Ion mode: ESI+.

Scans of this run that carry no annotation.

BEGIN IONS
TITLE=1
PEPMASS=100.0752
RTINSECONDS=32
79.005 5
100.075 100
END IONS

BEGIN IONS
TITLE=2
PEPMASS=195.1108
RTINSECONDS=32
89.059 100
108.076 6
130.976 5
133.085 68
151.096 14
151.126 6
162.035 6
165.062 6
177.116 8
190.091 7
END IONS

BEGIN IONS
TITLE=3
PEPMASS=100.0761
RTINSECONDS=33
90.944 4
100.076 100
END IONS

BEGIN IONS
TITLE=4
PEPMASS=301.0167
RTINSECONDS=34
137.069 8
169.043 7
185.085 29
186.093 52
204.033 19
221.058 100
223.054 23
267.091 8
299.122 12
301.019 20
END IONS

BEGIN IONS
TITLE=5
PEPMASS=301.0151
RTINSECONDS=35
159.076 6
169.064 4
185.083 19
186.088 39
187.098 5
206.031 5
221.060 100
222.059 6
223.056 14
301.019 16
END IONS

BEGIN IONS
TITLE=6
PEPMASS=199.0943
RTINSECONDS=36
121.066 10
123.080 9
139.064 11
152.065 9
173.012 9
181.087 16
182.963 9
189.067 9
196.087 10
199.096 100
END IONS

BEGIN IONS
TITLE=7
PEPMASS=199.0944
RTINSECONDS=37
79.051 16
85.026 15
95.084 9
99.042 13
101.047 9
121.066 10
131.075 10
140.124 11
180.084 14
199.097 100
END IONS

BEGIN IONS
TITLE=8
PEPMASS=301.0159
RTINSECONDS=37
135.080 7
185.080 15
186.090 62
187.093 6
204.027 9
220.049 6
221.060 100
222.061 21
223.055 17
301.018 24
END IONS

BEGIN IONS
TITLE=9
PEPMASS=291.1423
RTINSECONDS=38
94.063 6
111.042 7
112.016 6
148.053 7
151.034 8
174.117 7
192.092 7
196.036 7
229.037 11
291.140 100
END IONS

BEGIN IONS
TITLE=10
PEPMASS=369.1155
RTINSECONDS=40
129.063 11
193.072 9
211.092 15
239.092 15
240.079 13
317.084 9
325.093 10
353.099 10
367.194 11
369.114 100
END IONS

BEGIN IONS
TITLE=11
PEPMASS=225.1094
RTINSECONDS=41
97.987 4
161.057 4
164.101 5
167.046 4
181.045 4
181.083 4
206.075 4
206.097 7
223.056 5
225.110 100
END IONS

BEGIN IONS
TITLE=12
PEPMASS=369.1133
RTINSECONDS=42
167.102 9
191.090 7
195.067 10
199.090 8
209.084 9
223.091 13
225.062 8
243.117 8
280.118 11
369.116 100
END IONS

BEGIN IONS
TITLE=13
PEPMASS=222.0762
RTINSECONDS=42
111.048 18
141.108 22
151.040 15
166.093 15
178.093 18
185.081 57
186.090 100
193.003 16
200.072 16
201.052 17
END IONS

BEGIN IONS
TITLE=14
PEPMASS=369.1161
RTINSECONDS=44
139.048 12
167.063 12
185.043 14
195.059 14
199.091 12
212.051 10
220.104 11
303.084 12
367.219 14
369.117 100
END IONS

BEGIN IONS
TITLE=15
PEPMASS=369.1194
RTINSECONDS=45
157.081 11
183.098 10
201.094 8
262.973 14
279.079 9
281.050 9
305.090 11
338.010 9
356.994 9
369.116 100
END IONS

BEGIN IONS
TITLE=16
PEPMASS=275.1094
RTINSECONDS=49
113.055 7
127.003 3
153.029 5
193.109 5
201.078 5
213.101 6
226.119 4
250.982 4
259.108 7
275.108 100
END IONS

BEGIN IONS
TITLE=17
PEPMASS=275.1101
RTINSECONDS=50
99.077 5
122.047 4
157.951 5
167.083 4
188.069 6
210.147 4
214.048 6
217.094 7
247.093 5
275.111 100
END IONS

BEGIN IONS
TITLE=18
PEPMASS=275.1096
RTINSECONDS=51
106.035 6
126.044 11
168.048 7
180.089 6
193.078 5
205.090 5
217.101 6
229.059 5
271.117 6
275.110 100
END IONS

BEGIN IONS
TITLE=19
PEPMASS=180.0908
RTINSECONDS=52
143.109 7
145.021 6
148.061 4
162.079 14
164.074 5
168.072 4
170.078 5
171.084 100
173.081 5
180.091 56
END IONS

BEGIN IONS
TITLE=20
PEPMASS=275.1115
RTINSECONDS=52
121.063 6
126.044 7
144.962 6
149.006 6
163.057 8
183.066 6
191.244 6
217.105 13
218.119 9
275.110 100
END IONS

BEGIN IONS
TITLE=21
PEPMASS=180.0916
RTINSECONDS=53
97.032 3
118.046 3
125.093 8
127.050 6
143.105 4
150.078 3
162.082 10
171.085 100
171.162 3
180.091 53
END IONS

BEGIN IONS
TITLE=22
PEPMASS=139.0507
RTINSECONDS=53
89.016 4
91.034 5
97.065 7
109.042 7
117.036 5
121.041 4
125.095 6
126.043 23
127.052 5
139.051 100
END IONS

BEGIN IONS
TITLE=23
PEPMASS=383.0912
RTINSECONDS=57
146.060 12
163.083 17
181.081 15
185.076 12
223.090 26
225.109 79
227.130 11
314.099 13
381.098 14
383.094 100
END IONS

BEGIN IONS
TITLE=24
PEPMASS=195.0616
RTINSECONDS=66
89.059 7
131.079 9
135.046 6
136.072 7
159.047 5
170.002 5
171.035 5
176.074 6
177.073 5
195.063 100
END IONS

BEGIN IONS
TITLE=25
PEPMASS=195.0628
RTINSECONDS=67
124.050 10
134.024 10
135.046 9
141.054 10
149.076 9
159.119 9
169.088 8
179.070 14
186.090 13
195.065 100
END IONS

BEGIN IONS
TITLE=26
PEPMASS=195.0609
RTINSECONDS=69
91.048 5
107.039 6
117.032 7
145.094 6
149.035 6
149.095 7
151.122 5
172.981 6
179.065 5
195.062 100
END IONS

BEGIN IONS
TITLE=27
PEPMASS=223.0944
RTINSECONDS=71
97.063 9
109.063 8
122.030 10
137.027 8
181.075 9
183.054 9
192.037 12
204.068 12
221.062 9
223.095 100
END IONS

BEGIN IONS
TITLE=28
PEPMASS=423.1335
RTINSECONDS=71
123.044 15
139.036 26
165.052 9
207.062 10
225.112 27
253.050 8
267.089 9
291.087 100
292.087 12
303.086 13
END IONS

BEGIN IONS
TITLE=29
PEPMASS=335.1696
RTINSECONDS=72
108.034 9
139.036 7
205.066 7
215.013 11
215.108 10
236.089 9
258.109 9
267.064 8
317.114 8
335.168 100
END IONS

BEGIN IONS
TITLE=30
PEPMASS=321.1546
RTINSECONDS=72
148.104 11
167.073 9
167.106 11
198.076 10
235.802 8
303.139 20
304.137 8
304.299 10
319.123 11
321.152 100
END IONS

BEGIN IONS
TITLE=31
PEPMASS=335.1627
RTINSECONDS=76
89.051 8
139.048 5
211.118 7
221.086 7
233.048 6
245.069 7
265.056 5
275.095 5
333.148 6
335.167 100
END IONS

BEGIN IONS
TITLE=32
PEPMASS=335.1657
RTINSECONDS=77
130.996 9
194.059 9
209.082 7
218.055 9
226.040 8
229.146 7
258.133 7
270.911 9
273.130 11
335.170 100
END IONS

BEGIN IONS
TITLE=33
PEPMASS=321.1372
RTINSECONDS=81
151.083 14
174.068 14
175.976 16
188.082 19
205.083 14
222.090 16
267.110 16
303.139 100
304.153 20
319.133 84
END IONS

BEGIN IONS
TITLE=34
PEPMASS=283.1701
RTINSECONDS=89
89.057 100
189.029 66
217.074 66
237.069 76
246.147 62
251.066 58
260.078 74
265.099 76
265.134 62
281.126 68
END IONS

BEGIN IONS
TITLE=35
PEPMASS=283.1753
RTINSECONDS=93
89.058 100
108.069 12
111.045 12
133.085 60
148.035 11
177.114 29
192.068 10
210.102 12
219.063 11
247.128 10
END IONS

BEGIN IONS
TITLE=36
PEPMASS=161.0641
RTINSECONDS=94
99.958 6
126.043 17
132.078 5
134.061 7
139.036 6
139.049 8
145.022 5
148.056 12
161.063 100
END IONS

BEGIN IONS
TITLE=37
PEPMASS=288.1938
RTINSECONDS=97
123.045 52
139.039 100
143.050 12
151.038 8
161.059 12
165.055 9
179.069 11
207.063 19
225.161 11
271.165 15
END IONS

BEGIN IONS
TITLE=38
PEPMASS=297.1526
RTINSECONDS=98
89.057 41
133.085 31
135.079 7
151.095 7
177.107 14
239.159 13
263.079 7
270.056 7
283.175 100
295.105 8
END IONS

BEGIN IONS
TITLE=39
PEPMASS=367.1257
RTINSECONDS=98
124.075 10
189.042 26
207.050 14
229.078 11
233.072 13
251.077 9
277.096 35
321.123 100
322.126 19
349.191 9
END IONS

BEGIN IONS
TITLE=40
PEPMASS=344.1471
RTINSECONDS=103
125.056 11
139.039 18
153.053 14
163.040 12
170.059 10
181.046 21
185.079 100
193.050 26
211.074 13
344.151 34
END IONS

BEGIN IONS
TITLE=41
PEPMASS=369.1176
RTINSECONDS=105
137.059 8
152.040 7
209.078 10
233.065 7
251.084 9
277.100 19
321.123 19
367.108 12
367.219 11
369.117 100
END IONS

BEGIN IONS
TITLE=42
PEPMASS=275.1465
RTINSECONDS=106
91.054 6
97.970 6
116.038 11
144.067 6
185.078 6
217.043 5
223.105 5
224.066 6
256.097 5
275.144 100
END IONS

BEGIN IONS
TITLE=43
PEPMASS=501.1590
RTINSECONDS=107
137.058 16
182.067 6
190.057 10
281.133 5
285.124 8
299.144 8
303.104 5
343.112 8
498.767 6
501.160 100
END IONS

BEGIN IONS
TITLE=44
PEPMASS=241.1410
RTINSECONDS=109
95.049 8
100.967 8
103.039 8
109.063 14
181.049 11
183.070 13
195.041 8
210.032 16
223.151 9
241.142 100
END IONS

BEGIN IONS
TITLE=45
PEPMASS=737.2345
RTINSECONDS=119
185.081 20
259.060 6
268.067 5
498.149 100
498.652 44
499.149 14
500.151 7
501.155 4
517.125 7
518.128 6
END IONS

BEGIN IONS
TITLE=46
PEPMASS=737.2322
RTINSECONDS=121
87.043 6
185.080 29
319.001 5
498.150 100
498.650 34
499.156 16
501.162 11
517.127 11
518.124 7
737.243 5
END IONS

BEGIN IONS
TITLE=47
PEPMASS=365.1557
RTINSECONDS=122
153.050 3
203.116 4
211.026 4
233.070 6
236.076 4
305.153 9
319.124 3
347.164 4
363.163 100
365.159 74
END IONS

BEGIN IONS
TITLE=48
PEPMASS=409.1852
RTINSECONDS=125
209.079 4
233.067 3
241.143 2
278.156 2
299.085 2
365.153 3
391.192 11
406.674 2
407.188 2
409.186 100
END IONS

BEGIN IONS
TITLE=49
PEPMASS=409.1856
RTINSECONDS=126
133.087 2
209.078 5
225.107 2
239.123 2
278.160 3
368.230 4
391.193 13
392.193 2
407.197 5
409.188 100
END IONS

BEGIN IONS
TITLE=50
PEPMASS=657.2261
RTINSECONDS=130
137.060 2
156.011 37
157.011 3
207.136 4
269.136 2
271.033 100
272.031 8
273.026 11
275.100 3
409.184 4
END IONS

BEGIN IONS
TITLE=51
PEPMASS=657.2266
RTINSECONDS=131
108.042 3
153.088 3
156.012 36
157.016 4
225.151 3
271.032 100
272.033 14
273.027 7
402.231 3
561.360 3
END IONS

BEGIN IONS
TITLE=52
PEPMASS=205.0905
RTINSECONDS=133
122.033 3
125.098 3
139.047 4
145.019 8
145.044 3
161.065 11
183.077 21
183.160 3
189.046 7
205.091 100
END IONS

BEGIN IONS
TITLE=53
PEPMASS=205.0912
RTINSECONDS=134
139.052 6
145.016 5
149.097 3
161.065 21
163.028 2
174.074 2
183.078 33
184.078 3
189.040 4
205.090 100
END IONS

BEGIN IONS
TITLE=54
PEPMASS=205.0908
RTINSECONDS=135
100.992 3
139.047 6
145.015 3
148.059 3
161.065 10
162.062 2
163.027 4
183.078 18
189.044 7
205.090 100
END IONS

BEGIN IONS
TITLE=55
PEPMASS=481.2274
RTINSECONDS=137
151.041 3
181.053 5
251.130 6
253.140 3
267.161 5
283.144 4
391.195 8
423.218 10
479.249 8
481.226 100
END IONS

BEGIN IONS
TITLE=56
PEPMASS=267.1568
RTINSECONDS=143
99.042 3
151.082 5
155.083 4
193.083 3
200.113 3
205.096 3
234.157 3
249.150 7
251.152 3
267.156 100
END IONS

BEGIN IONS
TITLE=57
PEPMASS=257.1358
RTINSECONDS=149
179.096 12
180.077 10
181.124 10
182.112 14
217.072 12
219.089 10
233.045 18
235.083 15
238.076 12
257.135 100
END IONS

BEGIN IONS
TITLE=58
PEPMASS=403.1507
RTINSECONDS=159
99.028 5
113.070 100
114.074 8
133.098 6
137.060 7
165.088 6
227.170 8
239.163 5
383.194 5
401.173 12
END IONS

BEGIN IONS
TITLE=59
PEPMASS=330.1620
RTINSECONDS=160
145.016 3
155.105 4
175.118 7
255.116 4
277.098 3
286.137 5
293.116 3
308.150 6
311.127 7
330.162 100
END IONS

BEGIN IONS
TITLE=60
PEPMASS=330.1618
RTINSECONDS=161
137.059 18
151.074 8
155.106 23
175.120 8
189.090 9
287.128 18
308.152 12
311.123 9
313.146 10
330.161 100
END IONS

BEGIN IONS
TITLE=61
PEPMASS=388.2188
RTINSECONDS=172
89.059 100
101.058 8
133.085 50
166.088 9
172.088 8
177.112 21
305.152 17
349.181 23
361.184 19
388.216 13
END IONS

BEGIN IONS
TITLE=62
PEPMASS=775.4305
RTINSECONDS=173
89.059 1
133.086 1
754.452 1
771.473 2
772.479 1
775.430 100
END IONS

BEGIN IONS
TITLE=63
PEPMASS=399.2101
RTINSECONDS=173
89.058 8
133.085 5
211.092 14
217.091 2
388.219 6
393.208 3
396.199 3
396.702 23
397.206 5
399.209 100
END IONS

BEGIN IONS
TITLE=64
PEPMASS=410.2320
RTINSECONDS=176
89.059 100
101.058 14
133.085 85
144.079 14
177.113 35
317.155 15
349.183 24
361.183 19
393.208 20
405.207 17
END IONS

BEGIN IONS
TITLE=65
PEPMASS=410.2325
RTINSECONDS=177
89.059 100
133.087 48
144.077 13
166.090 14
177.110 27
221.137 11
225.121 12
349.182 13
393.210 16
410.227 19
END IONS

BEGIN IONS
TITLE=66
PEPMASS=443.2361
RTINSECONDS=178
89.059 7
133.085 5
349.184 3
393.207 2
432.243 10
432.747 4
440.227 10
440.729 29
441.230 8
443.235 100
END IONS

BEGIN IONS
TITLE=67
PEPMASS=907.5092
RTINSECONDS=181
89.061 1
133.084 1
177.113 1
903.557 4
904.553 2
905.570 1
907.508 100
END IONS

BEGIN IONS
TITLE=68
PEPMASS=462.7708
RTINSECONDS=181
89.059 100
133.085 80
177.111 37
349.183 18
393.208 33
440.230 20
443.264 39
449.234 21
454.259 82
454.760 57
END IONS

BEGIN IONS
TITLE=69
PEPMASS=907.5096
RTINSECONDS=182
89.058 1
133.086 1
886.527 1
903.558 4
904.558 2
905.552 1
907.509 100
END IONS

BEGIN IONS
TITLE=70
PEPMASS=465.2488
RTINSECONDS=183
89.059 7
133.085 7
349.183 2
437.238 3
454.257 10
454.759 4
462.241 25
462.743 19
463.243 6
465.249 100
END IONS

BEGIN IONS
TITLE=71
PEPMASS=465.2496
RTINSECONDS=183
89.059 17
133.085 14
177.112 8
437.237 3
454.256 11
454.756 4
462.240 22
462.743 20
463.241 7
465.249 100
END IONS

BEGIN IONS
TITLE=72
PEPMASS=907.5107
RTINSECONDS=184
89.057 1
133.085 2
177.113 1
433.241 1
499.195 1
530.186 1
903.551 4
904.559 2
905.586 1
907.509 100
END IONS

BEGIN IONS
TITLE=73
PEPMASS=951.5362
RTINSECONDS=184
89.060 1
133.085 2
177.110 1
947.583 4
948.580 1
951.535 100
END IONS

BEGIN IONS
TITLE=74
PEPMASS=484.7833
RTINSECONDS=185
89.058 69
133.085 70
177.112 30
393.209 18
437.237 22
462.240 16
465.279 25
476.273 100
476.775 46
481.263 20
END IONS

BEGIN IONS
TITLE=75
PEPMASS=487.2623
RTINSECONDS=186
89.059 10
133.085 10
177.110 4
393.211 3
476.275 12
476.771 5
484.253 30
484.756 20
485.258 6
487.262 100
END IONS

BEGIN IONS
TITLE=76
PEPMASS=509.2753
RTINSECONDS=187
89.059 7
133.085 6
177.112 4
181.050 9
498.284 11
498.786 7
506.266 32
506.768 21
507.269 9
509.275 100
END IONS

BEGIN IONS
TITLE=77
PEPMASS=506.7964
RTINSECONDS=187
89.059 94
133.085 93
177.112 39
181.050 79
437.237 21
481.263 24
487.296 32
493.261 20
498.286 100
498.786 71
END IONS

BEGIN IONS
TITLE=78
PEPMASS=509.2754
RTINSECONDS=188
89.058 8
133.086 7
181.049 5
437.236 3
498.284 11
498.785 6
506.266 30
506.768 21
507.268 8
509.275 100
END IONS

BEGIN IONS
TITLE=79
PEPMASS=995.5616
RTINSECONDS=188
89.060 1
133.085 1
134.089 1
177.112 1
499.196 1
991.616 4
992.607 1
993.568 1
995.562 100
END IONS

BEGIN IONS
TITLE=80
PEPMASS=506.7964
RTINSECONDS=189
89.059 88
133.085 100
177.111 43
181.049 25
393.212 21
437.232 18
487.796 15
496.306 17
498.285 70
498.787 44
END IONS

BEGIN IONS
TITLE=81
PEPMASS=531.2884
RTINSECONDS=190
89.059 9
133.085 7
177.111 3
437.239 3
520.297 13
520.800 10
528.279 31
528.781 19
529.284 9
531.288 100
END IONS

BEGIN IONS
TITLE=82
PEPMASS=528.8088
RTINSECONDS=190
89.059 59
133.085 70
177.113 28
393.210 12
437.237 13
481.261 15
520.297 100
520.800 45
521.298 13
525.289 15
END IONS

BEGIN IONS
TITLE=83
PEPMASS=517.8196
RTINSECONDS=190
87.043 20
89.058 100
133.085 99
177.111 49
191.142 16
221.138 21
393.205 19
437.237 18
481.261 22
509.307 21
END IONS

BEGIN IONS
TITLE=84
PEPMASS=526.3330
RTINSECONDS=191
89.059 61
133.084 82
177.112 33
393.210 21
437.237 22
481.260 25
509.309 27
517.816 32
520.300 100
520.800 41
END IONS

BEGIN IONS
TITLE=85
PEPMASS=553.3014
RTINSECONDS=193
89.059 6
133.084 8
177.111 3
481.259 3
542.313 12
542.813 9
550.293 26
550.795 18
551.297 10
553.302 100
END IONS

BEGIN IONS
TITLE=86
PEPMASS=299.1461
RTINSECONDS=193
117.069 3
128.050 2
175.115 3
222.100 2
239.065 2
257.072 3
265.141 2
279.131 3
282.172 4
299.147 100
END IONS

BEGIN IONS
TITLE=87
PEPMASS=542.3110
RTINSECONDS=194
89.058 100
133.086 100
177.112 57
393.211 13
437.233 15
481.259 19
525.288 16
531.319 16
531.821 15
542.308 37
END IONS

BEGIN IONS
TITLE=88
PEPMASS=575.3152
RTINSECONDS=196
89.059 7
133.085 7
525.290 3
564.325 10
564.826 11
565.331 2
572.306 25
572.808 17
573.310 8
575.314 100
END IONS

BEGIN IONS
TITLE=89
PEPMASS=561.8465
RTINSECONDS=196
89.059 100
133.085 95
177.112 42
393.208 20
437.235 17
481.262 28
525.292 19
537.283 17
553.332 19
553.834 16
END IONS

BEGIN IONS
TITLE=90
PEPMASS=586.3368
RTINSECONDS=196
89.059 91
133.085 100
177.112 31
221.139 16
437.234 15
481.260 15
525.289 21
575.348 18
581.323 14
586.334 42
END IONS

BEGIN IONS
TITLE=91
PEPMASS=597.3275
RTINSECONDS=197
89.059 6
133.085 7
177.113 3
481.264 3
586.337 11
586.835 10
594.319 26
594.827 12
595.334 7
597.327 100
END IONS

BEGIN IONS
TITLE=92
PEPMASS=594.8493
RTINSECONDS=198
89.059 100
133.085 99
134.088 12
177.113 45
221.139 12
327.203 12
586.336 63
586.839 31
593.282 16
593.313 20
END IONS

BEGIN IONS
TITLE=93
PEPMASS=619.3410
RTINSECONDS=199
393.971 8
477.992 10
540.006 20
558.016 9
608.349 10
608.851 7
616.335 22
616.839 15
617.339 7
619.342 100
END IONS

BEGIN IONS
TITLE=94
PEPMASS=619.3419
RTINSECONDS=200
393.970 13
477.991 15
540.006 35
558.016 13
608.352 11
608.851 12
616.333 22
616.839 15
617.360 11
619.340 100
END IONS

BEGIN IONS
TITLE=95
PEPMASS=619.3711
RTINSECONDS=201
89.059 67
133.085 100
177.113 50
331.954 21
475.992 20
477.992 22
540.004 62
558.016 18
608.348 25
616.330 25
END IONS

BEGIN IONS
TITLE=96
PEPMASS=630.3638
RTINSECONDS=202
87.043 22
89.059 100
133.085 85
177.112 76
481.261 18
613.342 23
627.314 19
627.886 31
628.336 21
630.360 43
END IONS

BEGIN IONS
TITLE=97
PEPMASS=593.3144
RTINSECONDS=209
133.085 4
283.168 4
307.174 4
308.173 4
349.198 3
350.180 3
365.193 3
367.205 3
591.300 7
593.313 100
END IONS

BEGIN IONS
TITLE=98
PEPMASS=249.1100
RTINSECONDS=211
116.104 3
135.079 4
151.014 3
163.086 5
167.067 4
174.132 4
203.094 5
229.073 5
230.117 4
249.111 100
END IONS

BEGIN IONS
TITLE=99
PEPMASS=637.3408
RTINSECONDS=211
151.037 2
273.106 2
281.107 2
315.132 2
634.309 2
634.355 2
635.271 3
635.326 9
635.399 2
637.342 100
END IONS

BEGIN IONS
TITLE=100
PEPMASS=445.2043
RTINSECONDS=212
121.064 2
123.041 2
133.087 2
155.098 2
177.114 2
273.117 2
275.110 6
427.194 2
443.228 30
445.205 100
END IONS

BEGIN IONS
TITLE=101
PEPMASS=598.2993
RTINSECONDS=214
87.044 3
89.057 3
124.995 2
169.123 2
177.113 2
184.073 100
185.075 4
187.131 5
595.327 5
598.298 58
END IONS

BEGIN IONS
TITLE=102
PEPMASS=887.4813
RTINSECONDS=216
133.086 2
272.152 1
713.396 2
842.479 2
883.447 2
883.531 3
884.487 2
884.526 1
885.468 5
887.482 100
END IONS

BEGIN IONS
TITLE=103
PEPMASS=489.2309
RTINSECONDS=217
89.060 4
133.086 8
144.079 3
163.113 3
319.137 7
431.212 5
471.225 4
486.244 3
487.251 66
489.232 100
END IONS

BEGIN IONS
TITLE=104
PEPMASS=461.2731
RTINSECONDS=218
89.059 3
109.063 2
201.108 3
245.135 2
253.140 2
271.150 4
443.232 3
459.219 10
459.256 4
461.272 100
END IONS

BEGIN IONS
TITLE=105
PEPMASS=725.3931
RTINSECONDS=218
215.127 1
351.217 2
373.178 1
399.246 1
722.354 2
722.395 1
722.448 1
723.360 1
723.414 1
725.393 100
END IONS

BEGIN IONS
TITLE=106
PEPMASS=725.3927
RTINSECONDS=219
184.077 1
215.130 1
303.179 1
353.168 1
537.284 1
538.299 1
722.332 1
722.454 1
723.368 1
725.394 100
END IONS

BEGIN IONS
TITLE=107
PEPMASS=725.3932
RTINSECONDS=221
171.103 1
215.125 1
216.139 1
537.289 1
705.406 1
721.900 1
722.385 2
723.358 2
723.425 1
725.394 100
END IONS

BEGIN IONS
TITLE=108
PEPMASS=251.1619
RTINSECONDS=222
113.056 4
139.048 3
145.011 4
148.126 4
149.095 4
185.091 4
220.093 5
233.150 4
236.068 4
251.163 100
END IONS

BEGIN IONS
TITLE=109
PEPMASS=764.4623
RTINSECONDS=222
89.059 23
133.086 31
177.108 14
197.118 15
215.129 100
259.152 17
303.179 21
581.311 16
747.440 44
764.460 93
END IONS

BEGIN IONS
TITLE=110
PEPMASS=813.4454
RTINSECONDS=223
133.084 1
215.128 2
259.156 1
427.188 1
625.342 2
809.488 2
810.434 1
810.489 2
811.426 2
813.445 100
END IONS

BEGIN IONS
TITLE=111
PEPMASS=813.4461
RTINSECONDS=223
89.059 1
215.128 2
423.205 1
427.191 1
625.338 2
792.475 1
809.497 2
810.497 1
811.422 2
813.446 100
END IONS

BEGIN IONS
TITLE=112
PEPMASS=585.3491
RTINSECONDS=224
89.059 14
184.072 38
197.118 11
215.128 100
216.130 8
259.157 10
303.184 11
567.340 23
582.307 15
583.311 13
END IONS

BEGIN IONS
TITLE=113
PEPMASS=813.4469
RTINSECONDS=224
133.086 1
215.126 1
216.134 1
625.341 1
792.473 1
809.494 2
810.501 2
811.438 1
811.504 1
813.447 100
END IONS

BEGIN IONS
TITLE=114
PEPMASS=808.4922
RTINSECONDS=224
89.059 16
133.087 13
215.129 89
259.152 19
303.181 13
347.212 12
625.344 13
791.471 14
805.377 9
808.491 100
END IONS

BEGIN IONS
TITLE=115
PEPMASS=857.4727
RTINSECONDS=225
215.128 1
216.127 1
304.180 1
669.364 1
853.521 3
854.464 1
854.522 2
855.459 1
855.508 1
857.472 100
END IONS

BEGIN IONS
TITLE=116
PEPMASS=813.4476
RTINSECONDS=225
215.125 1
216.135 1
221.132 1
259.152 1
413.207 1
625.339 1
809.493 1
810.502 1
811.438 2
813.445 100
END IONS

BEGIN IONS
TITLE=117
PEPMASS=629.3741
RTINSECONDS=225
125.094 7
133.086 9
209.080 11
215.127 100
216.132 15
259.155 18
303.181 9
479.281 9
611.365 31
629.367 21
END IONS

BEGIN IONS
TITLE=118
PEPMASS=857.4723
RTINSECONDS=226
215.129 2
216.134 1
669.370 1
836.494 1
853.521 4
854.524 2
855.462 1
855.523 1
857.472 100
END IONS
